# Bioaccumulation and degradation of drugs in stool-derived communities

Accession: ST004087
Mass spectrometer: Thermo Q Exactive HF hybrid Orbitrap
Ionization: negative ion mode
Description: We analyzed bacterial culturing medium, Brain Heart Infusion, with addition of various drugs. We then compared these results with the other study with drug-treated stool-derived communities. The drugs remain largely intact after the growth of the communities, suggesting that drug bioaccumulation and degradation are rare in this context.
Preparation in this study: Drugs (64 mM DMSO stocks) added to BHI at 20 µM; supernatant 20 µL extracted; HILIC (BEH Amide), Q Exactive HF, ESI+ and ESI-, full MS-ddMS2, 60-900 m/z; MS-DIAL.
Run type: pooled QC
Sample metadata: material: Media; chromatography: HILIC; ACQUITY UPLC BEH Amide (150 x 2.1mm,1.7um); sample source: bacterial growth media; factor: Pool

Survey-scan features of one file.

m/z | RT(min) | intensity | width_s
538.928 | 2.30 | 1.8e5 | 2
499.917 | 2.31 | 7.3e5 | 2
410.170 | 2.31 | 3.7e5 | 3
211.062 | 2.31 | 2.5e5 | 2
667.841 | 2.31 | 2.3e5 | 2
104.034 | 2.31 | 2.0e5 | 27
257.068 | 2.31 | 1.7e5 | 2
363.179 | 2.32 | 1.1e6 | 3
397.246 | 2.32 | 7.8e5 | 5
431.230 | 2.32 | 5.2e5 | 3
333.122 | 2.32 | 3.7e5 | 2
337.152 | 2.32 | 3.2e5 | 3
214.919 | 2.32 | 3.0e5 | 3
300.135 | 2.32 | 2.2e5 | 3
375.060 | 2.32 | 2.1e5 | 3
372.813 | 2.32 | 1.9e5 | 4
245.093 | 2.32 | 1.7e5 | 2
392.194 | 2.32 | 1.5e5 | 2
261.124 | 2.32 | 1.3e6 | 3
464.805 | 2.32 | 1.3e6 | 3
299.138 | 2.32 | 1.1e6 | 2
291.099 | 2.32 | 1.1e6 | 2
548.767 | 2.32 | 9.7e5 | 3
128.933 | 2.32 | 9.0e5 | 3
247.112 | 2.32 | 7.8e5 | 3
128.987 | 2.32 | 6.9e5 | 3
381.972 | 2.32 | 6.5e5 | 2
425.204 | 2.32 | 6.3e5 | 3
409.184 | 2.32 | 5.9e5 | 3
298.010 | 2.32 | 5.6e5 | 2
465.933 | 2.32 | 3.9e5 | 2
550.765 | 2.32 | 3.8e5 | 3
549.895 | 2.32 | 3.4e5 | 1
370.815 | 2.32 | 3.3e5 | 4
634.727 | 2.32 | 2.5e5 | 2
345.086 | 2.32 | 2.4e5 | 2
633.856 | 2.32 | 2.3e5 | 2
153.032 | 2.32 | 2.2e5 | 2
716.691 | 2.32 | 2.0e5 | 2
279.084 | 2.32 | 1.5e5 | 2
467.061 | 2.32 | 1.4e5 | 2
200.067 | 2.33 | 5.6e5 | 3
170.056 | 2.33 | 3.5e5 | 3
632.729 | 2.33 | 3.5e5 | 3
454.777 | 2.33 | 2.5e5 | 3
176.092 | 2.33 | 2.3e5 | 3
131.084 | 2.33 | 2.0e5 | 3
211.082 | 2.33 | 1.7e5 | 4
717.818 | 2.33 | 1.5e5 | 2
538.738 | 2.33 | 1.5e5 | 3
243.062 | 2.34 | 7.0e5 | 3
197.066 | 2.34 | 6.3e5 | 5
429.218 | 2.34 | 4.5e5 | 3
224.115 | 2.34 | 3.6e5 | 2
468.148 | 2.34 | 3.4e5 | 2
196.947 | 2.34 | 2.2e5 | 5
439.220 | 2.34 | 2.0e5 | 3
181.073 | 2.34 | 1.4e5 | 2
310.151 | 2.35 | 1.1e6 | 2
318.157 | 2.35 | 1.0e6 | 2
293.151 | 2.35 | 7.4e5 | 4
332.165 | 2.35 | 5.1e5 | 3
364.163 | 2.35 | 4.2e5 | 2
233.104 | 2.35 | 2.0e5 | 3
311.102 | 2.35 | 9.7e5 | 3
287.172 | 2.35 | 5.4e5 | 2
333.178 | 2.35 | 5.0e5 | 2
395.063 | 2.35 | 2.0e5 | 3
260.071 | 2.35 | 1.3e5 | 3
237.099 | 2.36 | 2.9e5 | 3
498.203 | 2.36 | 1.6e5 | 2
357.214 | 2.37 | 6.0e5 | 3
185.045 | 2.37 | 4.6e5 | 2
210.125 | 2.37 | 3.2e5 | 3
389.194 | 2.37 | 2.6e5 | 4
228.137 | 2.37 | 2.2e5 | 3
218.103 | 2.37 | 1.8e5 | 2
323.149 | 2.37 | 1.7e5 | 2
263.117 | 2.37 | 1.7e5 | 2
359.979 | 2.37 | 1.6e5 | 4
232.119 | 2.37 | 1.4e5 | 2
265.989 | 2.37 | 1.2e6 | 2
190.928 | 2.37 | 6.6e5 | 11
361.107 | 2.37 | 6.4e5 | 2
210.088 | 2.37 | 5.9e5 | 2
360.131 | 2.37 | 5.6e5 | 2
364.188 | 2.37 | 5.2e5 | 3
336.170 | 2.37 | 5.2e5 | 2
448.230 | 2.37 | 5.1e5 | 2
348.160 | 2.37 | 5.0e5 | 3
229.083 | 2.37 | 4.9e5 | 3
267.986 | 2.37 | 4.4e5 | 2
377.193 | 2.37 | 4.2e5 | 3
401.241 | 2.37 | 3.7e5 | 2
334.178 | 2.37 | 3.2e5 | 2
172.061 | 2.37 | 3.1e5 | 2
362.176 | 2.37 | 3.0e5 | 2
491.194 | 2.37 | 2.9e5 | 2
194.012 | 2.37 | 2.9e5 | 2
180.899 | 2.37 | 2.4e5 | 3
454.267 | 2.37 | 2.1e5 | 2
231.098 | 2.37 | 2.1e5 | 3
399.188 | 2.37 | 2.0e5 | 3
424.122 | 2.37 | 1.9e5 | 2
162.839 | 2.37 | 1.8e5 | 2
338.167 | 2.37 | 1.7e5 | 2
289.141 | 2.37 | 1.6e5 | 3
415.257 | 2.37 | 1.4e5 | 3
94.980 | 2.37 | 1.4e5 | 2
123.056 | 2.37 | 1.4e5 | 1
477.283 | 2.37 | 1.3e5 | 2
113.024 | 2.38 | 1.2e6 | 3
527.247 | 2.38 | 1.1e6 | 2
266.088 | 2.38 | 9.0e5 | 2
254.067 | 2.38 | 7.3e5 | 2
256.059 | 2.38 | 7.3e5 | 2
143.034 | 2.38 | 7.2e5 | 3
197.012 | 2.38 | 6.6e5 | 3
189.040 | 2.38 | 5.8e5 | 2
480.256 | 2.38 | 4.9e5 | 2
201.088 | 2.38 | 4.8e5 | 2
406.105 | 2.38 | 4.7e5 | 2
61.987 | 2.38 | 4.5e5 | 2
350.172 | 2.38 | 4.2e5 | 2
272.125 | 2.38 | 3.9e5 | 3
360.099 | 2.38 | 3.8e5 | 2
284.071 | 2.38 | 3.7e5 | 2
275.089 | 2.38 | 3.6e5 | 2
128.071 | 2.38 | 3.3e5 | 3
220.082 | 2.38 | 3.1e5 | 2
537.305 | 2.38 | 3.1e5 | 3
258.056 | 2.38 | 2.7e5 | 2
352.165 | 2.38 | 2.7e5 | 2
356.138 | 2.38 | 2.4e5 | 2
274.023 | 2.38 | 2.3e5 | 2
242.052 | 2.38 | 2.2e5 | 2
317.021 | 2.38 | 2.1e5 | 2
286.141 | 2.38 | 2.1e5 | 2
94.994 | 2.38 | 2.0e5 | 9
429.272 | 2.38 | 2.0e5 | 2
149.045 | 2.38 | 2.0e5 | 3
492.257 | 2.38 | 2.0e5 | 2
240.099 | 2.38 | 1.9e5 | 2
235.072 | 2.38 | 1.9e5 | 2
500.225 | 2.38 | 1.8e5 | 2
355.162 | 2.38 | 1.8e5 | 2
385.246 | 2.38 | 1.8e5 | 2
461.241 | 2.38 | 1.7e5 | 3
147.066 | 2.38 | 1.6e5 | 12
275.010 | 2.38 | 1.5e5 | 2
390.152 | 2.38 | 1.4e5 | 2
284.125 | 2.39 | 1.5e6 | 2
120.037 | 2.39 | 1.1e6 | 2
296.099 | 2.39 | 8.9e5 | 3
545.283 | 2.39 | 6.9e5 | 3
356.183 | 2.39 | 6.8e5 | 4
366.046 | 2.39 | 5.2e5 | 2
201.124 | 2.39 | 4.7e5 | 2
364.128 | 2.39 | 4.3e5 | 5
354.126 | 2.39 | 3.8e5 | 2
324.193 | 2.39 | 3.6e5 | 3
395.167 | 2.39 | 3.5e5 | 2
371.230 | 2.39 | 3.3e5 | 3
313.114 | 2.39 | 3.0e5 | 6
501.305 | 2.39 | 2.5e5 | 2
427.256 | 2.39 | 2.2e5 | 8
615.315 | 2.39 | 1.8e5 | 2
74.024 | 2.39 | 1.7e5 | 3
174.077 | 2.39 | 1.7e5 | 3
277.071 | 2.39 | 1.6e5 | 2
452.216 | 2.39 | 1.6e5 | 2
211.072 | 2.39 | 1.5e5 | 4
484.278 | 2.39 | 1.4e5 | 2
159.029 | 2.39 | 1.4e5 | 4
243.146 | 2.39 | 1.4e5 | 3
427.176 | 2.40 | 1.4e6 | 2
174.040 | 2.40 | 1.1e6 | 3
551.284 | 2.40 | 8.2e5 | 3
279.135 | 2.40 | 6.9e5 | 3
393.200 | 2.40 | 6.6e5 | 2
202.072 | 2.40 | 4.5e5 | 5
399.164 | 2.40 | 4.3e5 | 2
819.427 | 2.40 | 4.2e5 | 3
387.150 | 2.40 | 3.2e5 | 2
283.069 | 2.40 | 2.9e5 | 3
453.236 | 2.40 | 2.3e5 | 3
440.252 | 2.40 | 1.6e5 | 6
152.048 | 2.40 | 1.5e5 | 2
246.088 | 2.40 | 1.4e5 | 1
366.125 | 2.40 | 1.3e5 | 3
264.055 | 2.40 | 1.3e5 | 3
119.010 | 2.40 | 6.0e5 | 2
241.094 | 2.40 | 5.1e5 | 4
367.154 | 2.40 | 2.6e5 | 2
420.235 | 2.40 | 1.4e5 | 3
226.131 | 2.41 | 6.6e5 | 2
146.938 | 2.41 | 4.4e5 | 10
534.297 | 2.41 | 3.3e5 | 2
298.177 | 2.41 | 2.3e5 | 6
137.986 | 2.41 | 2.0e5 | 3
514.325 | 2.41 | 1.9e5 | 2
525.305 | 2.41 | 1.6e5 | 2
272.137 | 2.41 | 1.6e5 | 2
400.170 | 2.42 | 1.5e6 | 2
502.325 | 2.42 | 8.4e5 | 2
188.056 | 2.42 | 7.9e5 | 6
329.133 | 2.42 | 2.1e5 | 2
253.119 | 2.42 | 1.4e5 | 4
573.362 | 2.42 | 1.1e6 | 2
310.078 | 2.42 | 8.6e5 | 3
728.346 | 2.42 | 7.4e5 | 2
335.182 | 2.42 | 3.8e5 | 2
417.199 | 2.42 | 3.4e5 | 2
157.061 | 2.42 | 3.2e5 | 3
368.120 | 2.42 | 1.9e5 | 4
100.003 | 2.42 | 1.7e5 | 3
71.544 | 2.42 | 1.5e5 | 3
71.545 | 2.42 | 1.3e5 | 3
68.995 | 2.43 | 1.0e6 | 10
219.044 | 2.43 | 7.4e5 | 3
61.987 | 2.43 | 6.2e5 | 2
633.326 | 2.43 | 4.5e5 | 4
447.246 | 2.43 | 2.9e5 | 2
349.173 | 2.43 | 2.6e5 | 3
370.136 | 2.43 | 2.5e5 | 3
399.108 | 2.43 | 2.3e5 | 2
326.109 | 2.43 | 2.0e5 | 3
369.214 | 2.43 | 2.0e5 | 3
374.087 | 2.43 | 1.8e5 | 2
373.173 | 2.43 | 1.8e5 | 3
337.126 | 2.43 | 1.7e5 | 3
251.117 | 2.43 | 1.7e5 | 2
328.107 | 2.44 | 1.3e6 | 2
387.225 | 2.44 | 1.0e6 | 2
293.974 | 2.44 | 8.6e5 | 2
146.045 | 2.44 | 8.2e5 | 2
448.230 | 2.44 | 8.1e5 | 2
301.141 | 2.44 | 6.8e5 | 3
343.199 | 2.44 | 4.6e5 | 4
369.178 | 2.44 | 4.2e5 | 5
98.024 | 2.44 | 4.0e5 | 3
241.083 | 2.44 | 3.7e5 | 3
201.051 | 2.44 | 3.7e5 | 3
237.099 | 2.44 | 3.6e5 | 2
516.250 | 2.44 | 3.3e5 | 2
193.073 | 2.44 | 3.2e5 | 2
513.304 | 2.44 | 2.4e5 | 2
243.099 | 2.44 | 2.3e5 | 3
158.045 | 2.44 | 2.2e5 | 3
484.278 | 2.44 | 2.0e5 | 2
284.045 | 2.44 | 2.0e5 | 3
126.055 | 2.44 | 1.8e5 | 2
273.109 | 2.44 | 1.7e5 | 4
202.997 | 2.44 | 1.7e5 | 3
423.202 | 2.44 | 1.5e5 | 2
836.432 | 2.44 | 1.4e5 | 2
405.155 | 2.44 | 1.4e5 | 2
330.167 | 2.44 | 1.4e5 | 2
413.241 | 2.44 | 1.3e5 | 5
113.024 | 2.45 | 1.2e6 | 4
287.125 | 2.45 | 8.9e5 | 3
355.162 | 2.45 | 8.6e5 | 2
302.136 | 2.45 | 7.6e5 | 3
277.119 | 2.45 | 6.7e5 | 3
191.019 | 2.45 | 6.2e5 | 3
351.060 | 2.45 | 4.0e5 | 2
273.088 | 2.45 | 3.7e5 | 2
335.073 | 2.45 | 3.6e5 | 2
201.088 | 2.45 | 3.4e5 | 4
274.120 | 2.45 | 3.3e5 | 3
471.283 | 2.45 | 3.3e5 | 2
176.002 | 2.45 | 3.1e5 | 4
371.230 | 2.45 | 2.9e5 | 4
218.067 | 2.45 | 2.9e5 | 3
397.019 | 2.45 | 2.7e5 | 2
287.968 | 2.45 | 2.5e5 | 2
294.083 | 2.45 | 2.4e5 | 2
157.025 | 2.45 | 2.2e5 | 2
240.099 | 2.45 | 2.0e5 | 2
185.093 | 2.45 | 1.8e5 | 3
334.978 | 2.45 | 1.7e5 | 2
469.231 | 2.45 | 1.7e5 | 2
345.130 | 2.45 | 1.6e5 | 3
391.138 | 2.45 | 1.6e5 | 2
356.066 | 2.45 | 1.5e5 | 3
379.175 | 2.45 | 1.4e5 | 3
283.945 | 2.45 | 1.4e5 | 2
259.049 | 2.45 | 1.3e6 | 2
242.052 | 2.45 | 9.1e5 | 4
78.985 | 2.45 | 7.2e5 | 3
304.134 | 2.45 | 4.7e5 | 2
147.029 | 2.45 | 3.6e5 | 4
257.114 | 2.45 | 3.4e5 | 4
156.093 | 2.45 | 3.0e5 | 3
243.062 | 2.45 | 2.6e5 | 2
274.093 | 2.45 | 2.5e5 | 3
793.411 | 2.45 | 2.4e5 | 2
429.199 | 2.45 | 2.4e5 | 3
409.246 | 2.45 | 2.3e5 | 4
442.267 | 2.45 | 2.2e5 | 2
387.061 | 2.45 | 1.5e5 | 3
206.057 | 2.45 | 1.5e5 | 4
187.072 | 2.46 | 9.1e5 | 3
231.098 | 2.46 | 8.9e5 | 3
756.395 | 2.46 | 8.2e5 | 3
445.183 | 2.46 | 6.9e5 | 3
510.267 | 2.46 | 4.8e5 | 3
367.106 | 2.46 | 3.9e5 | 3
232.931 | 2.46 | 3.6e5 | 3
617.276 | 2.46 | 2.4e5 | 3
219.077 | 2.46 | 2.2e5 | 3
229.937 | 2.46 | 1.9e5 | 3
246.062 | 2.46 | 1.6e5 | 3
175.024 | 2.46 | 1.5e5 | 3
217.013 | 2.46 | 1.4e5 | 3
142.050 | 2.47 | 1.2e6 | 2
366.180 | 2.47 | 7.9e5 | 3
322.114 | 2.47 | 7.1e5 | 2
187.941 | 2.47 | 6.8e5 | 3
272.162 | 2.47 | 4.8e5 | 3
119.009 | 2.47 | 3.7e5 | 4
363.177 | 2.47 | 2.9e5 | 4
375.178 | 2.47 | 1.9e5 | 2
217.083 | 2.47 | 1.7e5 | 3
470.262 | 2.47 | 1.6e5 | 3
267.010 | 2.47 | 1.6e5 | 6
301.177 | 2.47 | 1.4e5 | 3
444.196 | 2.47 | 1.4e5 | 2
279.135 | 2.47 | 6.9e5 | 3
177.040 | 2.47 | 5.6e5 | 2
376.188 | 2.47 | 4.1e5 | 4
144.077 | 2.47 | 2.8e5 | 2
459.199 | 2.47 | 2.3e5 | 3
501.199 | 2.47 | 2.2e5 | 2
316.115 | 2.47 | 2.1e5 | 3
314.136 | 2.47 | 1.7e5 | 5
447.225 | 2.47 | 1.4e5 | 3
249.019 | 2.47 | 1.4e5 | 3
221.093 | 2.48 | 1.5e6 | 3
365.120 | 2.48 | 1.1e6 | 1
409.147 | 2.48 | 9.4e5 | 2
305.081 | 2.48 | 8.4e5 | 1
508.109 | 2.48 | 4.9e5 | 2
245.096 | 2.48 | 4.6e5 | 2
201.957 | 2.48 | 4.6e5 | 2
88.039 | 2.48 | 4.5e5 | 2
117.928 | 2.48 | 4.3e5 | 2
134.046 | 2.48 | 4.3e5 | 8
401.157 | 2.48 | 4.1e5 | 2
284.162 | 2.48 | 3.2e5 | 3
236.093 | 2.48 | 2.6e5 | 2
131.045 | 2.48 | 2.5e5 | 2
114.933 | 2.48 | 2.3e5 | 2
134.894 | 2.48 | 2.3e5 | 2
118.923 | 2.48 | 2.1e5 | 2
105.018 | 2.48 | 2.1e5 | 2
444.246 | 2.48 | 1.8e5 | 2
248.060 | 2.48 | 1.7e5 | 2
170.045 | 2.48 | 1.7e5 | 4
224.067 | 2.48 | 1.6e5 | 3
488.273 | 2.48 | 1.4e5 | 2
143.034 | 2.49 | 1.3e6 | 3
393.188 | 2.49 | 1.2e6 | 2
297.071 | 2.49 | 5.2e5 | 2
396.033 | 2.49 | 4.3e5 | 1
333.130 | 2.49 | 3.9e5 | 3
260.104 | 2.49 | 1.8e5 | 3
180.059 | 2.50 | 1.1e6 | 3
129.936 | 2.50 | 9.4e5 | 2
99.925 | 2.50 | 8.5e5 | 3
174.926 | 2.50 | 3.4e5 | 2
179.012 | 2.50 | 3.1e5 | 2
266.088 | 2.50 | 3.0e5 | 2
252.099 | 2.50 | 2.7e5 | 2
179.098 | 2.50 | 2.0e5 | 6
85.029 | 2.50 | 1.9e5 | 5
657.326 | 2.50 | 1.8e5 | 3
261.979 | 2.50 | 1.5e5 | 2
171.931 | 2.50 | 1.4e5 | 2
116.920 | 2.50 | 1.2e6 | 3
269.112 | 2.50 | 6.9e5 | 4
145.923 | 2.50 | 6.3e5 | 3
113.925 | 2.50 | 5.3e5 | 5
117.918 | 2.50 | 3.4e5 | 3
142.928 | 2.50 | 3.0e5 | 3
102.931 | 2.50 | 2.4e5 | 3
326.125 | 2.50 | 2.2e5 | 4
289.081 | 2.51 | 3.2e5 | 3
133.923 | 2.51 | 2.7e5 | 3
523.253 | 2.51 | 2.1e5 | 3
281.112 | 2.51 | 1.8e5 | 3
112.648 | 2.51 | 1.3e5 | 3
316.041 | 2.52 | 8.9e5 | 2
267.060 | 2.52 | 7.1e5 | 3
860.849 | 2.52 | 5.1e5 | 3
335.048 | 2.52 | 4.8e5 | 2
384.029 | 2.52 | 4.0e5 | 2
337.099 | 2.52 | 2.7e5 | 4
691.381 | 2.52 | 2.1e5 | 2
84.990 | 2.52 | 1.9e5 | 4
